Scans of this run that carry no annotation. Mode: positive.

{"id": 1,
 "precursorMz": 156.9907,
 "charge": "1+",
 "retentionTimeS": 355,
 "peaks": [[74.9381,302],[78.9976,36],[92.9485,103],[97.0079,64],[106.9923,177],[115.9643,1000],[116.9732,21],[125.0026,212],[133.9747,179],[142.0778,21]]}

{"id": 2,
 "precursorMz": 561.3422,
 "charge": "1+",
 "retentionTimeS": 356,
 "peaks": [[55.9934,46],[65.8862,40],[74.0238,44],[80.0238,57],[106.0389,57],[107.0861,60],[113.8825,48],[119.0467,49],[147.0777,53],[159.0780,102],[161.0573,1000],[162.0602,75],[175.0737,102],[177.0878,67],[184.8228,49],[189.0884,216],[193.0831,519],[197.8252,52],[203.1039,100],[229.1193,802],[243.1342,67],[259.1304,65],[261.1446,174],[271.1665,51],[297.1808,67],[311.1611,92],[311.1959,57],[329.1706,292],[329.2061,97],[379.1377,51],[379.2222,103],[397.2337,255],[411.4427,54]]}

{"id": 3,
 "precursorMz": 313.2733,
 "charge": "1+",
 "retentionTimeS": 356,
 "peaks": [[55.0549,99],[57.0342,334],[57.0705,1000],[58.0739,24],[67.0548,154],[69.0704,158],[71.0861,731],[81.0703,210],[83.0859,214],[85.1016,426],[89.0600,56],[95.0858,360],[97.1015,94],[103.0757,53],[107.0861,25],[109.1014,166],[117.0913,22],[121.1015,22],[123.1168,65],[257.2460,28],[313.2745,119]]}

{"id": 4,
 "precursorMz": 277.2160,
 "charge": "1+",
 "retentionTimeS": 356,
 "peaks": [[55.0549,305],[57.0705,148],[67.0548,703],[69.0704,627],[71.0861,192],[79.0547,625],[81.0339,641],[81.0703,909],[83.0496,209],[83.0860,221],[91.0545,321],[93.0702,1000],[95.0494,539],[95.0858,480],[97.1014,100],[99.0807,121],[105.0701,361],[107.0857,631],[109.0650,147],[109.1013,331],[119.0856,290],[121.1012,440],[123.1167,109],[125.0960,121],[131.0854,89],[133.1011,373],[135.1167,314],[147.1167,269],[149.1323,209],[151.1116,347],[161.1322,233],[165.1273,296],[175.1481,100],[179.1427,92],[235.1687,168],[277.2160,479]]}

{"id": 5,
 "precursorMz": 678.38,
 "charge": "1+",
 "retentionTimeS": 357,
 "peaks": [[185.0421,24],[347.0948,53],[515.3194,1000],[516.3226,413],[517.3256,36],[678.3751,570]]}

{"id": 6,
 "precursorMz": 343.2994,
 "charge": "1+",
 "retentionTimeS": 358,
 "peaks": [[57.0706,105],[67.0548,100],[69.0705,210],[81.0704,625],[83.0860,114],[85.0652,180],[93.0702,236],[95.0859,1000],[105.0699,143],[107.0857,353],[109.1014,633],[113.0964,103],[119.0858,222],[121.1013,443],[123.1169,438],[133.1011,290],[135.1168,393],[137.1324,408],[145.1011,180],[147.1168,276],[149.1325,322],[159.1165,151],[161.1324,245],[163.1479,258],[173.1323,164],[175.1481,193],[177.1640,137],[187.1483,162],[189.1638,216],[191.1797,118],[201.1637,169],[203.1790,138],[215.1796,138],[240.2318,151],[325.2885,292],[343.2993,127]]}

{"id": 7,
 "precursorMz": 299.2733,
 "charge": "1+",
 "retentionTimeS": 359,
 "peaks": [[55.0549,137],[57.0704,87],[67.0548,146],[69.0705,281],[81.0704,460],[83.0860,155],[93.0704,167],[95.0859,1000],[97.1016,196],[105.0701,176],[107.0858,328],[109.1014,786],[119.0857,283],[121.1014,425],[123.1170,458],[133.1012,341],[135.1167,371],[137.1325,233],[147.1168,536],[149.1323,319],[159.1170,114],[161.1324,626],[163.1480,225],[173.1328,100],[175.1484,311],[177.1636,238],[187.1478,127],[189.1635,488],[191.1794,231],[201.1638,211],[203.1795,499],[215.1793,357],[217.1951,275],[229.1950,184],[243.2102,169],[299.2728,628]]}

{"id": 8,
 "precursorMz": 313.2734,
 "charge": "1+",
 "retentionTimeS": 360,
 "peaks": [[55.0548,149],[57.0341,323],[57.0706,1000],[65.9226,109],[67.0549,232],[69.0705,232],[71.0861,694],[81.0704,407],[83.0858,232],[85.0652,44],[85.1016,456],[89.0600,34],[93.0704,97],[95.0494,40],[95.0859,546],[97.1016,151],[105.0699,40],[107.0854,132],[109.1014,306],[119.0858,35],[121.1012,110],[123.1170,156],[133.1005,89],[135.1167,106],[145.1007,52],[147.1169,48],[159.1168,43],[173.1318,54],[175.1479,37],[187.1480,40],[213.1649,41],[218.8683,192],[253.1957,43],[295.2418,52],[308.9008,47],[313.2758,52]]}

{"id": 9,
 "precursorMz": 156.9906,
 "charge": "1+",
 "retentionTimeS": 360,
 "peaks": [[74.9380,304],[78.9975,33],[92.9484,105],[97.0079,63],[106.9922,175],[115.9642,1000],[116.9729,21],[125.0026,193],[133.9746,175],[142.0776,26]]}

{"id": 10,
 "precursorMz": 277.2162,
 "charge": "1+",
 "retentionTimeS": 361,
 "peaks": [[55.0549,154],[57.0706,128],[67.0549,409],[69.0704,339],[79.0548,605],[81.0704,742],[83.0861,224],[91.0548,169],[93.0703,1000],[95.0495,146],[95.0859,549],[105.0702,243],[107.0859,824],[109.0652,146],[109.1014,710],[119.0858,205],[121.1013,622],[123.1170,136],[125.0965,98],[131.0857,98],[133.1012,286],[135.1169,512],[137.0598,356],[137.0960,331],[145.1014,133],[147.1169,281],[149.1324,277],[151.1121,173],[159.1170,126],[161.1323,191],[171.1167,119],[185.1326,107],[198.9703,168],[201.1640,96],[235.1692,238],[277.2159,306]]}

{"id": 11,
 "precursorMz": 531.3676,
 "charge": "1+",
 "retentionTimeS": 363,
 "peaks": [[63.9799,349],[69.0704,32],[81.0705,40],[93.0701,29],[95.0859,50],[107.0856,47],[121.1013,36],[133.1013,39],[176.9656,23],[193.1214,25],[195.1001,34],[217.1205,48],[257.1522,28],[261.1827,23],[263.9380,23],[279.1565,115],[291.1928,39],[297.1831,219],[329.2090,38],[331.2242,1000],[331.2639,33],[332.2277,121],[347.2193,46],[371.2581,30],[415.2828,150],[416.2805,27],[431.2700,30],[467.3136,32],[477.0091,23],[481.3270,166],[482.3249,33],[497.3613,28],[499.3380,314],[500.3410,29],[513.3534,35],[531.3681,174]]}

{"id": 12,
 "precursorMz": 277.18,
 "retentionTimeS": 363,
 "peaks": [[55.0550,82],[67.0548,158],[69.0705,130],[79.0548,165],[81.0339,38],[81.0704,279],[83.0495,39],[83.0861,52],[91.0546,60],[93.0703,353],[95.0495,39],[95.0859,148],[105.0701,67],[107.0858,255],[109.0652,76],[109.1016,118],[111.0443,95],[119.0859,94],[121.1014,194],[123.0804,32],[123.1171,32],[131.0853,44],[133.1012,80],[135.0807,34],[135.1169,182],[137.0597,1000],[137.0958,54],[138.0633,42],[145.1011,39],[147.1168,102],[149.1325,90],[157.1013,31],[161.0962,31],[161.1325,52],[175.1120,53],[235.1696,57]]}

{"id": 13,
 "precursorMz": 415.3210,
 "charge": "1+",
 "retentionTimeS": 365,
 "peaks": [[55.0549,88],[57.0706,94],[67.0548,176],[69.0705,332],[71.0862,101],[81.0704,587],[83.0860,100],[93.0705,504],[95.0860,1000],[105.0702,278],[107.0860,763],[109.1015,609],[119.0856,583],[121.1012,651],[123.1171,450],[125.0964,85],[133.1011,499],[135.1169,521],[145.1015,250],[147.1168,552],[149.1326,340],[159.1171,337],[161.0960,98],[161.1325,568],[163.1481,242],[171.1176,91],[173.1328,212],[175.1121,192],[175.1483,202],[177.1637,105],[187.1484,176],[189.1282,97],[189.1640,208],[191.1792,539],[201.1640,109],[203.1792,300]]}

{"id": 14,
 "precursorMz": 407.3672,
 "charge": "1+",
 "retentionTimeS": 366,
 "peaks": [[69.0705,250],[81.0703,548],[83.0859,184],[93.0702,236],[95.0859,1000],[97.1014,133],[105.0701,203],[107.0858,502],[109.1014,764],[119.0857,464],[121.1013,471],[123.1168,329],[133.1010,289],[135.1168,389],[137.1324,256],[145.1014,245],[147.1168,328],[149.1324,374],[159.1168,380],[161.1324,393],[163.1481,287],[173.1326,237],[175.1482,250],[177.1634,165],[187.1478,264],[189.1636,339],[191.1793,277],[201.1636,322],[203.1793,327],[213.1638,130],[215.1794,251],[217.1946,179],[243.2103,139],[257.2252,167],[269.2271,130],[407.3669,325]]}

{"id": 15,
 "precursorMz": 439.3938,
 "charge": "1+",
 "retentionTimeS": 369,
 "peaks": [[57.0706,62],[67.0549,173],[69.0705,204],[79.0548,60],[81.0704,714],[83.0860,135],[93.0703,223],[95.0859,1000],[97.1016,88],[105.0703,117],[107.0858,460],[109.1014,934],[111.1172,81],[119.0857,239],[121.1013,552],[123.1170,774],[133.1010,202],[135.1168,381],[137.1324,310],[139.1118,65],[145.1010,99],[147.1167,270],[149.1324,298],[159.1167,139],[161.1324,240],[163.1480,210],[173.1327,97],[175.1479,175],[177.1639,93],[187.1482,97],[189.1638,164],[191.1794,323],[201.1638,132],[203.1792,133],[215.1787,91],[217.1949,113]]}

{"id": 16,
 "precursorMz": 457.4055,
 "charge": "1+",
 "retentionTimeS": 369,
 "peaks": [[55.0548,69],[64.0153,124],[67.0548,154],[69.0705,217],[79.0546,81],[81.0703,477],[83.0860,118],[93.0702,261],[95.0859,1000],[97.1013,88],[105.0703,137],[107.0857,448],[109.1014,846],[119.0858,239],[121.1012,461],[123.1169,689],[133.1013,209],[135.1168,416],[137.1325,119],[145.1013,108],[147.1168,225],[149.1324,233],[159.1168,126],[161.1322,250],[163.1481,156],[173.1321,73],[175.1481,145],[177.1637,104],[179.1426,75],[187.1477,87],[189.1635,200],[191.1794,214],[201.1638,75],[203.1791,140],[215.1798,72],[217.1947,63]]}

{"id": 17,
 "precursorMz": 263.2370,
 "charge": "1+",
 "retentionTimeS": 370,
 "peaks": [[55.0550,84],[57.0706,162],[67.0549,620],[69.0705,184],[71.0861,90],[79.0548,110],[81.0704,917],[83.0860,202],[85.0653,67],[85.1017,55],[91.0547,87],[93.0704,220],[95.0860,1000],[97.0652,96],[97.1016,95],[99.0808,87],[105.0702,90],[107.0858,198],[109.1015,619],[111.0809,73],[119.0857,169],[121.1013,259],[123.1170,239],[133.1013,242],[135.1168,130],[137.1324,79],[147.1169,184],[149.1324,106],[151.1479,87],[161.1326,164],[163.1487,99],[165.1636,92],[175.1484,82],[189.1641,50],[245.2266,217],[263.2366,225]]}

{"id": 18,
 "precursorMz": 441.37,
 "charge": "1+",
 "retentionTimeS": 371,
 "peaks": [[55.0549,142],[63.9758,373],[67.0549,158],[69.0705,436],[81.0704,676],[83.0861,212],[93.0704,357],[95.0860,1000],[96.0892,105],[97.1014,190],[105.0703,276],[107.0859,699],[109.1015,949],[110.1050,152],[119.0856,434],[121.1014,633],[122.1046,103],[123.1170,602],[133.1012,348],[135.1169,603],[137.1327,226],[145.1007,186],[147.1167,379],[149.1325,474],[159.1171,301],[161.1324,344],[163.1482,237],[173.1324,272],[175.1481,310],[177.1638,139],[187.1478,217],[189.1643,301],[191.1801,191],[201.1636,167],[203.1792,195],[215.1788,135]]}

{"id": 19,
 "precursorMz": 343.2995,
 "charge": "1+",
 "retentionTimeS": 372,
 "peaks": [[67.0547,143],[69.0705,244],[81.0704,629],[85.0653,207],[93.0703,219],[95.0860,1000],[105.0701,164],[107.0859,513],[109.1015,764],[113.0962,124],[119.0855,318],[121.1014,478],[123.1169,585],[133.1013,307],[135.1170,515],[137.1327,460],[145.1005,226],[147.1167,331],[149.1325,420],[151.1477,140],[159.1167,192],[161.1325,293],[163.1483,262],[171.1167,142],[173.1325,298],[175.1475,222],[177.1640,169],[187.1480,181],[189.1645,171],[191.1794,168],[201.1633,207],[203.1797,173],[215.1794,150],[240.2321,439],[325.2886,278],[343.2994,162]]}

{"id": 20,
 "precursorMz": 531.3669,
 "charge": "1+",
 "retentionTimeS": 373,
 "peaks": [[58.8934,22],[81.0704,45],[93.0703,29],[95.0858,28],[107.0856,30],[121.1006,28],[123.1170,28],[125.0569,36],[126.0653,47],[133.1013,26],[143.9697,23],[161.1326,23],[169.1362,21],[179.1033,26],[193.1199,110],[194.1277,113],[211.1297,27],[225.9241,23],[245.1511,35],[261.1835,28],[263.1617,860],[264.1650,103],[331.2245,946],[332.2278,106],[347.2194,25],[397.2715,34],[399.2348,33],[399.2868,1000],[400.2918,164],[415.2848,33],[431.2753,51],[499.3395,100],[531.3690,199]]}

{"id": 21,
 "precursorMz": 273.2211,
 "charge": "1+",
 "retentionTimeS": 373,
 "peaks": [[58.0659,26],[62.0607,76],[67.0550,23],[69.0704,89],[79.0548,22],[81.0704,123],[83.0862,29],[93.0703,80],[95.0494,21],[95.0860,105],[97.1016,23],[104.0711,34],[105.0700,60],[107.0857,73],[109.1012,84],[119.0857,72],[121.1012,85],[123.1169,21],[131.0854,30],[133.1014,64],[135.0806,1000],[135.1169,55],[136.0840,60],[145.1013,75],[147.1168,51],[149.1325,31],[159.1166,35],[163.1483,65],[171.1173,30],[175.1483,27],[187.1477,30],[215.1793,52],[218.8693,27],[255.1735,33],[255.2109,61],[273.2224,74]]}

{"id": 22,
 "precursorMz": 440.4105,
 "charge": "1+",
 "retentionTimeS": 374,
 "peaks": [[55.0550,65],[57.0706,133],[62.0608,356],[67.0550,81],[69.0705,128],[81.0704,266],[83.0861,91],[84.0812,72],[85.0654,195],[93.0704,115],[95.0860,300],[102.0918,388],[105.0704,84],[107.0860,200],[109.1015,331],[119.0858,151],[121.1014,215],[123.1171,263],[133.1012,141],[135.1170,141],[145.1013,71],[147.1170,117],[149.1326,125],[159.1168,113],[161.1325,107],[173.1327,72],[175.1481,70],[187.1482,84],[189.1637,73],[201.1640,66],[283.2631,820],[284.2673,96],[300.2892,70],[340.3211,1000],[341.3238,109],[440.4122,80]]}

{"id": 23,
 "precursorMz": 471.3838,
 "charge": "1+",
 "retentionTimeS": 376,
 "peaks": [[55.0550,67],[57.0706,66],[63.9887,174],[67.0549,140],[69.0705,328],[81.0705,357],[83.0861,170],[93.0702,103],[95.0860,732],[97.1019,87],[105.0705,130],[107.0858,305],[109.1015,1000],[119.0859,189],[121.1014,340],[123.1171,421],[125.1327,94],[133.1015,186],[135.1169,231],[137.1325,102],[145.1013,119],[147.1169,328],[149.1326,166],[159.1167,132],[161.1325,104],[163.1120,70],[163.1479,152],[173.1328,145],[175.1481,404],[177.1641,112],[185.1326,61],[187.1478,111],[189.1640,83],[199.1490,62],[201.1639,77],[221.1540,118]]}

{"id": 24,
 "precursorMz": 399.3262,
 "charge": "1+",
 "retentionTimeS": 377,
 "peaks": [[55.0549,86],[63.9226,125],[67.0549,79],[69.0705,137],[81.0704,380],[83.0860,85],[93.0703,234],[95.0860,1000],[101.0601,130],[105.0701,138],[107.0859,395],[109.1015,451],[119.0857,213],[121.1014,498],[123.1170,219],[133.1012,271],[135.1169,556],[137.1325,110],[145.1012,88],[147.1168,329],[149.1326,416],[159.1167,159],[161.1325,245],[163.1479,166],[173.1326,133],[175.1483,122],[177.1273,189],[189.1638,168],[191.1435,111],[191.1795,578],[195.1377,131],[203.1793,185],[209.1537,84],[217.1950,153],[257.2265,74],[296.2942,82]]}

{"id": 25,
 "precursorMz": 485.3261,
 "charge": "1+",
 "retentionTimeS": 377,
 "peaks": [[69.0704,78],[81.0704,208],[93.0704,164],[95.0860,461],[99.0809,65],[105.0702,135],[107.0859,247],[109.1014,338],[119.0859,173],[121.1013,303],[123.0805,57],[123.1173,200],[125.0597,126],[133.1012,246],[135.0810,63],[135.1172,174],[139.0757,145],[145.1009,170],[147.1172,128],[149.1323,58],[161.1326,120],[163.1476,69],[171.1166,60],[173.1329,83],[175.1120,464],[175.1479,121],[187.1480,135],[189.1635,74],[205.1592,172],[215.1427,359],[217.1211,56],[231.1365,60],[233.1534,1000],[453.3000,114],[467.3148,132],[485.3237,384]]}

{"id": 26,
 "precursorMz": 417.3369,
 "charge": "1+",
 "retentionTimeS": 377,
 "peaks": [[67.0548,71],[69.0705,202],[81.0704,474],[83.0860,142],[85.0652,76],[93.0702,338],[95.0860,1000],[97.1014,78],[105.0702,246],[107.0859,628],[109.1015,551],[119.0858,386],[121.1014,761],[123.1167,349],[133.1012,417],[135.1169,871],[137.1329,171],[145.1014,163],[147.1170,360],[149.1325,433],[159.1168,422],[161.1325,412],[163.1117,132],[163.1478,387],[173.1329,241],[175.1485,254],[177.1272,361],[177.1637,73],[179.1431,138],[189.1638,160],[191.1436,132],[191.1796,447],[195.1376,290],[201.1639,133],[203.1798,208],[217.1952,156]]}

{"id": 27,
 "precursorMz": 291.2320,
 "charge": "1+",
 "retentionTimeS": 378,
 "peaks": [[55.0550,147],[57.0706,42],[67.0549,317],[69.0706,245],[71.0498,33],[79.0548,497],[81.0705,559],[83.0859,136],[85.0653,42],[91.0546,119],[93.0704,1000],[95.0859,457],[97.0650,35],[97.1017,52],[105.0703,154],[107.0859,761],[109.0648,44],[109.1016,260],[119.0856,217],[121.1014,701],[123.1171,63],[131.0857,52],[133.1012,225],[135.1169,755],[143.0854,36],[145.1010,123],[147.1168,170],[149.1325,464],[159.1167,49],[161.1328,111],[163.1111,35],[163.1479,119],[171.1171,56],[175.1487,39],[177.1284,33],[249.1859,34]]}

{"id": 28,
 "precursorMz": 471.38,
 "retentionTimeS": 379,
 "peaks": [[55.0548,136],[57.0706,138],[67.0549,195],[69.0704,367],[81.0704,434],[83.0496,138],[83.0860,204],[93.0703,321],[95.0859,1000],[97.1014,202],[105.0702,214],[107.0859,601],[109.1015,930],[119.0854,420],[121.1012,479],[123.0807,131],[123.1170,574],[133.1012,393],[135.1170,483],[137.1324,196],[145.1014,285],[147.1169,340],[149.0960,155],[149.1325,344],[157.1011,147],[159.1171,291],[161.1330,263],[163.1482,191],[173.1326,215],[175.1484,346],[177.1637,147],[187.1484,208],[189.1642,194],[199.1484,152],[201.1638,160],[203.1796,159]]}

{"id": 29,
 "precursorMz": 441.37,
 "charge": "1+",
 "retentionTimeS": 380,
 "peaks": [[55.0549,137],[57.0707,116],[67.0548,157],[69.0705,443],[81.0704,629],[83.0860,193],[93.0704,413],[95.0859,1000],[105.0700,284],[107.0858,690],[109.1014,780],[110.1046,118],[119.0858,397],[121.1014,680],[122.1048,121],[123.1169,461],[131.0856,122],[133.1012,536],[135.1170,454],[137.1323,224],[145.1010,283],[147.1168,468],[149.1325,471],[159.1169,292],[161.1324,382],[163.1482,172],[173.1324,154],[175.1479,293],[177.1634,194],[187.1482,178],[189.1639,239],[191.1796,141],[199.1487,120],[201.1633,249],[203.1794,220],[423.3264,147]]}

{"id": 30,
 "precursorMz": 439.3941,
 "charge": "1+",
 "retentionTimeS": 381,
 "peaks": [[57.0706,134],[67.0548,172],[69.0705,431],[81.0704,592],[83.0859,193],[93.0703,297],[95.0859,990],[97.1015,128],[105.0702,247],[107.0858,601],[109.1014,1000],[119.0857,281],[121.1013,532],[123.1170,498],[133.1013,299],[135.1168,340],[137.1325,129],[145.1011,192],[147.1168,343],[149.1324,326],[159.1167,273],[161.1325,275],[163.1483,190],[171.1167,111],[173.1326,207],[175.1481,247],[177.1632,131],[187.1483,203],[189.1637,259],[191.1793,100],[201.1638,233],[203.1790,176],[213.1639,111],[215.1799,128],[420.3619,121],[421.3611,99]]}

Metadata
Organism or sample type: Euphorbiaceae
Instrument: Q-Exactive Plus
Preparation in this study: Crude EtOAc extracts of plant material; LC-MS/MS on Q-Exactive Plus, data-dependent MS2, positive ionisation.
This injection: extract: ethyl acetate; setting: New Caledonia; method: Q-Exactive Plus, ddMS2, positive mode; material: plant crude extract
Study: New Caledonian Euphorbiaceae part2
